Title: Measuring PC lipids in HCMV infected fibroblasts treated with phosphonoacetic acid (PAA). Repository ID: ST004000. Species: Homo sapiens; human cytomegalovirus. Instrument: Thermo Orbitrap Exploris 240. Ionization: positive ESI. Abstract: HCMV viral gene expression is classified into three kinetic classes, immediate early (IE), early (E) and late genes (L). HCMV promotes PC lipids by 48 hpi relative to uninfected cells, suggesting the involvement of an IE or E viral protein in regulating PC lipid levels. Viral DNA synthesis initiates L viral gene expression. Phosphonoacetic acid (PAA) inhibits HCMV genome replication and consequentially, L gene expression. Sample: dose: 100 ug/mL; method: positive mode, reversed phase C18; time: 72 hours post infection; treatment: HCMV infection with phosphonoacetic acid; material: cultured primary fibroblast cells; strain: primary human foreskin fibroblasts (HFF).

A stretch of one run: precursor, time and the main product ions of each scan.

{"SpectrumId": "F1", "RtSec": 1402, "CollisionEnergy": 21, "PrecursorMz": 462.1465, "productMz": [68.0747,122.9039,203.0857,282.1541,323.1898,402.9406,439.1275], "abundance": [15,17,100,18,16,17,17]}

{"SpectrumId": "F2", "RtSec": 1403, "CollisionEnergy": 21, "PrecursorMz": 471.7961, "productMz": [98.0133,202.0777,203.0851,384.3945], "abundance": [23,100,34,26]}

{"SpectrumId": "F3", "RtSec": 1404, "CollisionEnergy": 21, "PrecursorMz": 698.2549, "productMz": [140.1601,200.1928,202.0778,206.7899,221.0844,225.0435,239.0955,295.1034,312.9043,355.0682,369.1220,386.9188,425.0681,507.6199,698.2535], "abundance": [18,20,87,17,63,26,36,29,20,18,43,18,19,18,100]}

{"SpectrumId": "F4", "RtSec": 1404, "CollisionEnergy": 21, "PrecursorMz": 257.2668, "productMz": [62.0279,93.0139,94.1294,202.0780,203.0832,215.8869,257.2668], "abundance": [8,7,7,35,8,8,100]}

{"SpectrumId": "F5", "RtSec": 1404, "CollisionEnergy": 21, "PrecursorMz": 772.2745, "productMz": [92.0982,92.1021,122.0786,202.0779,221.0843,312.1651,435.5018,772.2747], "abundance": [20,21,18,100,31,19,19,40]}

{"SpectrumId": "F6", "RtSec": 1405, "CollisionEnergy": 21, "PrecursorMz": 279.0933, "productMz": [52.9663,57.0700,81.0893,101.1265,149.0233,167.0341,202.0778,251.0704,279.0924], "abundance": [13,18,10,12,100,39,70,26,91]}

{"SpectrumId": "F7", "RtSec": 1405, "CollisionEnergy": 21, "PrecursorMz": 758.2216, "productMz": [91.0574,149.0450,167.0551,191.0370,203.0852,221.0843,225.0424,239.0946,281.0504,285.0104,295.1037,299.0616,341.0173,355.0698,359.0283,415.0359,429.0894,503.1077,575.3899,758.2211], "abundance": [4,5,3,2,12,8,6,9,12,4,3,35,5,14,15,13,16,10,2,100]}

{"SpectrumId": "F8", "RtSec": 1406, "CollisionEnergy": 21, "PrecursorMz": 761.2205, "productMz": [136.8453,184.0733,211.8024,248.0834,281.1139,283.2505,343.0158,417.0377,541.9467,761.2220], "abundance": [7,28,8,8,7,6,8,10,8,100]}

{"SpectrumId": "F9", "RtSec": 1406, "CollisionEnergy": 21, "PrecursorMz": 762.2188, "productMz": [184.0738,201.7885,206.9554,261.7184,432.7753,762.2203], "abundance": [23,15,16,17,16,100]}

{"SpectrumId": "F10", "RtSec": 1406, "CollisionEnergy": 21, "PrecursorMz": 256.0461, "productMz": [99.8588,134.8703,194.0094,203.0861,256.0458], "abundance": [6,7,68,36,100]}

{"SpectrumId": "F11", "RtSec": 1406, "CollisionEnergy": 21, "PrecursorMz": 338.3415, "productMz": [59.1090,59.4099,62.5189,64.9218,65.9309,71.4718,90.8554,99.2785,105.5705,106.4241,172.4496,338.3419], "abundance": [12,15,13,12,13,13,13,12,13,18,13,100]}

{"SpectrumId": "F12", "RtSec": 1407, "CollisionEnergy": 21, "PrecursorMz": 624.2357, "productMz": [74.9472,119.9874,202.0897,221.0843,225.0429,230.0941,239.0947,295.1021,369.1213,483.8179,533.5248,565.6390,598.9120,624.2346], "abundance": [30,27,51,57,32,25,33,42,28,29,31,27,30,100]}

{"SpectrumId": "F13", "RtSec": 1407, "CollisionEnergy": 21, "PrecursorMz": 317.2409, "productMz": [102.1277,105.8856,138.8930,143.1799,264.7580], "abundance": [100,23,21,20,19]}

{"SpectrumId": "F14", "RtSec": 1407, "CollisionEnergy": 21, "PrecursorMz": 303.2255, "productMz": [55.0232,88.1122,102.1278,119.9085,171.9180,226.7408,250.2416,288.1028], "abundance": [34,36,100,33,37,40,39,33]}

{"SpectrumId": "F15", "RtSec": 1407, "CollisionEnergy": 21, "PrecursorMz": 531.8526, "productMz": [142.9113,159.0139,191.0559,203.0853,328.3186], "abundance": [18,16,18,100,15]}

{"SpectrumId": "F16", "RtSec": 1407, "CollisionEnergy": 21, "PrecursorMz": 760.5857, "productMz": [92.8782,149.0447,184.0732,221.0842,225.0426,281.0527,283.0491,299.0624,300.0626,301.0592,325.7762,355.0685,357.0676,359.0280,361.0268,417.0320,431.0881,504.1051,505.1043,573.3815,637.1147,760.5872], "abundance": [13,64,100,32,23,22,15,66,26,20,12,28,22,23,16,25,16,16,15,13,15,73]}

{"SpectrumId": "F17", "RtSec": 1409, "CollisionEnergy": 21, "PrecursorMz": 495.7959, "productMz": [86.0205,125.8453,191.0912,240.7253,342.8574,366.7654,405.1216], "abundance": [77,82,76,78,93,82,100]}

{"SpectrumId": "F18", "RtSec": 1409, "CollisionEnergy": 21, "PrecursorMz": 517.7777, "productMz": [166.0349,330.8445,352.1059,467.4697,467.5100,517.7796], "abundance": [20,81,18,21,22,100]}

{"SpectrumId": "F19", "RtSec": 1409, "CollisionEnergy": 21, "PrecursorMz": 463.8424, "productMz": [67.9006,74.0965,82.0789,96.9302,118.0196,210.9670,422.8040], "abundance": [38,95,44,39,43,38,100]}

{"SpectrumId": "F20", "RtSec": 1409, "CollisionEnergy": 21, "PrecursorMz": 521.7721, "productMz": [56.9936,69.9005,90.0298,177.1539,214.1576,241.0374,330.8432,521.7687], "abundance": [61,60,59,61,64,71,100,86]}

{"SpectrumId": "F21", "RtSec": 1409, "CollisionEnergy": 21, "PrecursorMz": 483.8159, "productMz": [63.9307,106.9487,140.9849,202.8477,203.0859,269.0067,301.2162,381.0948], "abundance": [19,17,18,16,100,16,16,15]}

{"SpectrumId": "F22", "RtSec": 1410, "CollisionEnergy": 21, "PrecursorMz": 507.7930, "productMz": [64.9774,90.0117,103.0228,107.8992,183.2284], "abundance": [87,92,78,100,95]}

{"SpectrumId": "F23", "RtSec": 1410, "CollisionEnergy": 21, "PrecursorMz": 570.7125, "productMz": [83.9555,203.8875,261.2551,298.8147,300.2401,312.0847,472.5218], "abundance": [85,89,74,100,83,83,90]}

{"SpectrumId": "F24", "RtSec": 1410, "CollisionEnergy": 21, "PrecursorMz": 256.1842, "productMz": [63.0685,73.9966,93.8600,194.0094,256.1843], "abundance": [1,1,1,13,100]}

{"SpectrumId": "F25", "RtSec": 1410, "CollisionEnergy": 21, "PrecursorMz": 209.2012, "productMz": [77.9289,120.8993,126.0362,149.0231,157.8792,209.2012], "abundance": [1,1,2,2,1,100]}

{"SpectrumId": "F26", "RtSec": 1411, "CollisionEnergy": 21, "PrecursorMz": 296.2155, "productMz": [90.9767,91.8899,125.1075,186.7821,203.0854,207.1854,296.2157], "abundance": [13,5,19,5,30,43,100]}

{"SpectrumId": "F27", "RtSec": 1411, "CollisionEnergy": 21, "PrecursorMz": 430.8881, "productMz": [89.1057,98.9840,119.9537,158.9639,191.8015,192.2206,203.0853,250.2295,281.8448,430.8864], "abundance": [18,22,20,53,18,17,100,18,19,40]}

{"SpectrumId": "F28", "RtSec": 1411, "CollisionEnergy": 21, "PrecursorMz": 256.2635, "productMz": [54.9794,63.9959,167.2007,194.0090,203.0853,256.2635], "abundance": [1,1,1,12,6,100]}

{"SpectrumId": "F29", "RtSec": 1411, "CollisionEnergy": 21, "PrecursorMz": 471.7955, "productMz": [65.9304,221.0081,243.1199,389.7481,440.4677,445.8604], "abundance": [95,85,94,89,100,97]}

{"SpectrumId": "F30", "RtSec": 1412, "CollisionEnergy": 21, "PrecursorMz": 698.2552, "productMz": [93.9995,149.0442,221.0839,239.0945,295.1038,369.1218,372.7408,459.7930,480.3538,673.8813,698.2562], "abundance": [21,19,39,35,46,53,19,20,21,23,100]}

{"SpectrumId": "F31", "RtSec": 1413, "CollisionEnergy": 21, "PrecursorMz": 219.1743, "productMz": [48.9780,87.8641,150.9966,182.0701,203.0851,219.1742], "abundance": [6,8,7,6,30,100]}

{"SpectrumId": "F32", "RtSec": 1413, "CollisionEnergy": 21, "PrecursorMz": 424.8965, "productMz": [154.8201,158.9641,367.1889,394.2820,417.2556,424.8947], "abundance": [32,100,31,26,30,39]}

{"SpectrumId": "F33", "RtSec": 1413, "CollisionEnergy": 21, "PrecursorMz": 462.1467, "productMz": [152.9880,203.0850,212.8633,319.8266], "abundance": [15,100,14,14]}

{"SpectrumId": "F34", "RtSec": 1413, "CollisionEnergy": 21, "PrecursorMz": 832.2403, "productMz": [221.0847,239.0958,281.0522,299.0618,355.0699,359.0294,400.4075,415.0345,429.0894,494.5164,697.4158,832.2403], "abundance": [9,7,8,16,51,10,5,12,6,6,5,100]}

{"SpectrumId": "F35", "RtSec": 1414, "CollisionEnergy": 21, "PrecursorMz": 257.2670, "productMz": [113.8810,166.8583,257.2669], "abundance": [7,6,100]}

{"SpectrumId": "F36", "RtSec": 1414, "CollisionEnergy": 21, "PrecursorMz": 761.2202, "productMz": [99.0676,131.1719,142.9065,184.0736,203.0850,265.8007,280.7986,282.0612,300.0630,301.0581,370.1791,416.0374,417.7080,662.3135,733.9325,761.2205], "abundance": [6,6,6,41,36,6,7,7,10,7,6,9,7,7,6,100]}

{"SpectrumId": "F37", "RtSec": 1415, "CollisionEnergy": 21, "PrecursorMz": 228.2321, "productMz": [52.0361,58.9459,90.9505,111.8737,134.9485,228.2321], "abundance": [6,5,6,6,6,100]}

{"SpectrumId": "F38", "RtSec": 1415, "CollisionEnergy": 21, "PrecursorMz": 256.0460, "productMz": [189.9531,194.0091,218.1738,256.0458], "abundance": [7,83,6,100]}

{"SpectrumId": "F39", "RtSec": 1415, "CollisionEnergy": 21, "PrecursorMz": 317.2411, "productMz": [65.8876,86.0592,102.1279,195.8943,236.8267,313.3544], "abundance": [33,32,100,36,32,42]}

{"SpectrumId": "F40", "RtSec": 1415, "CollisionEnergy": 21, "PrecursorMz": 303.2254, "productMz": [54.9666,63.0830,66.9258,87.0489,102.1277,141.8368,213.8611,282.1539,293.7686], "abundance": [40,42,43,49,100,43,51,47,44]}

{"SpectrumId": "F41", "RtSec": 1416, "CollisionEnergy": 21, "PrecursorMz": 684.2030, "productMz": [73.0469,160.0873,180.8158,202.0780,212.0712,221.0841,225.0435,239.0948,242.9894,280.2079,281.0507,299.0622,341.0180,355.0696,359.0283,399.7720,429.0881,574.3383,650.7708,684.2025], "abundance": [6,3,3,16,3,6,8,6,4,4,5,5,10,29,29,4,38,4,3,100]}

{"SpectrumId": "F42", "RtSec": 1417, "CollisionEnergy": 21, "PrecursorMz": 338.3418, "productMz": [73.8884,94.9768,172.0495,202.0775,203.0848,310.9189,315.8286,338.3416], "abundance": [13,14,14,92,19,15,13,100]}

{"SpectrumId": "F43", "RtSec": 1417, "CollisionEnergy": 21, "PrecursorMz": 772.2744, "productMz": [198.2489,202.0779,203.0851,226.2213,250.2198,252.2750,255.0706,392.6949,439.3361,598.7337,606.5814,772.2722], "abundance": [20,100,24,17,18,18,20,19,18,21,18,50]}

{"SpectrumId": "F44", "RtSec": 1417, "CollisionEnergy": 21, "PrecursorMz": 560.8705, "productMz": [83.9596,158.9642,175.9861,202.0779,203.0828,204.7695,255.2167,468.2720,491.9733,560.8781], "abundance": [25,36,25,100,23,24,21,24,22,27]}

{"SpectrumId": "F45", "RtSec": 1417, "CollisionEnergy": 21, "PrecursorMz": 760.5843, "productMz": [164.9043,167.0557,184.0728,202.0777,221.0840,239.0956,281.0515,282.0524,299.0629,300.0627,301.0590,355.0706,355.9841,357.0677,359.0291,360.0281,361.0270,416.0348,430.0886,505.1071,731.2501,760.5854], "abundance": [19,36,100,89,34,26,23,20,92,24,44,39,21,33,32,33,32,21,52,48,21,51]}

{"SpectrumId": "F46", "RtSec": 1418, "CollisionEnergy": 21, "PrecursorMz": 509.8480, "productMz": [66.9511,79.9946,164.1944,202.0777,203.0826,404.7936], "abundance": [16,16,15,100,17,18]}

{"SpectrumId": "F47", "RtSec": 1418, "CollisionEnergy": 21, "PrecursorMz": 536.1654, "productMz": [60.4209,64.4262,69.9117,108.4393,191.6617,203.0850,294.1644], "abundance": [14,13,14,16,14,100,18]}

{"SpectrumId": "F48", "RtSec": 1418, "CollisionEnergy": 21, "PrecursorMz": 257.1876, "productMz": [90.1191,195.0127,224.9598,257.1877], "abundance": [7,9,8,100]}

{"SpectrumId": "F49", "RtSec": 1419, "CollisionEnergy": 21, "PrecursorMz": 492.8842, "productMz": [76.9974,102.1277,157.8439,158.9637,304.1287,311.7683,314.8375,386.8924,420.3925,439.6965], "abundance": [10,100,14,24,10,10,10,12,12,11]}

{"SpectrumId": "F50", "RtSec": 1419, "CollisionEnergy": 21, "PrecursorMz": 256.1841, "productMz": [129.0903,194.0091,225.9211,229.0898,256.1842], "abundance": [1,14,1,1,100]}

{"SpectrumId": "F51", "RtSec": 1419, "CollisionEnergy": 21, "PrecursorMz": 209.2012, "productMz": [63.9970,107.9752,149.0233,206.1695,209.2013], "abundance": [2,2,3,2,100]}

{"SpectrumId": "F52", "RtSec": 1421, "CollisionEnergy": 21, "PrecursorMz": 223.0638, "productMz": [149.0229,173.8519,188.9569,209.1496,223.0634], "abundance": [39,20,20,24,100]}

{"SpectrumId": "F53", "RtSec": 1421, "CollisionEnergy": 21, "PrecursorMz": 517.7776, "productMz": [58.0298,90.9897,203.0854,330.8452,338.2603,345.6831,378.9643,398.9673,412.9396], "abundance": [19,14,100,20,14,16,16,15,17]}

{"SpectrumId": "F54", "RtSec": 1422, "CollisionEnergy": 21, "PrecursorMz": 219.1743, "productMz": [57.9666,101.1132,139.9454,149.8978,187.8332,219.1741], "abundance": [6,6,6,6,5,100]}

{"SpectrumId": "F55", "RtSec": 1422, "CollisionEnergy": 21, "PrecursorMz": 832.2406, "productMz": [178.8670,203.0859,221.0855,239.0948,268.9169,274.1298,281.0518,299.0624,355.0702,370.7774,415.0367,542.2266,832.2401], "abundance": [4,25,9,7,5,5,10,18,57,4,10,5,100]}

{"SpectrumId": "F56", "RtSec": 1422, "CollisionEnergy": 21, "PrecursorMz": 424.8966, "productMz": [60.9789,77.8987,120.0930,158.9641,165.2087,172.2073,315.8670,375.3687,424.8954], "abundance": [24,25,28,100,25,29,26,27,68]}

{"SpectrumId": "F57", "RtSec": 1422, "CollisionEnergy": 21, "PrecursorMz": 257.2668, "productMz": [138.1042,141.1705,176.0793,257.2669], "abundance": [7,8,7,100]}

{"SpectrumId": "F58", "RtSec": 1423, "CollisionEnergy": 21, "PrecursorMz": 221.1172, "productMz": [55.9886,90.9766,112.0217,203.0850,221.1173], "abundance": [7,25,9,56,100]}

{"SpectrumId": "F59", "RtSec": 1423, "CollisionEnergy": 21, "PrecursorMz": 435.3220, "productMz": [54.9890,78.1380,89.8969,197.4733,211.9417], "abundance": [90,94,93,100,81]}

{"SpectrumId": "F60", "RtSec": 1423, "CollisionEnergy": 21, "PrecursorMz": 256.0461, "productMz": [71.0685,88.1039,124.8802,194.0093,194.9585,203.0855,256.0458], "abundance": [5,7,7,69,6,41,100]}
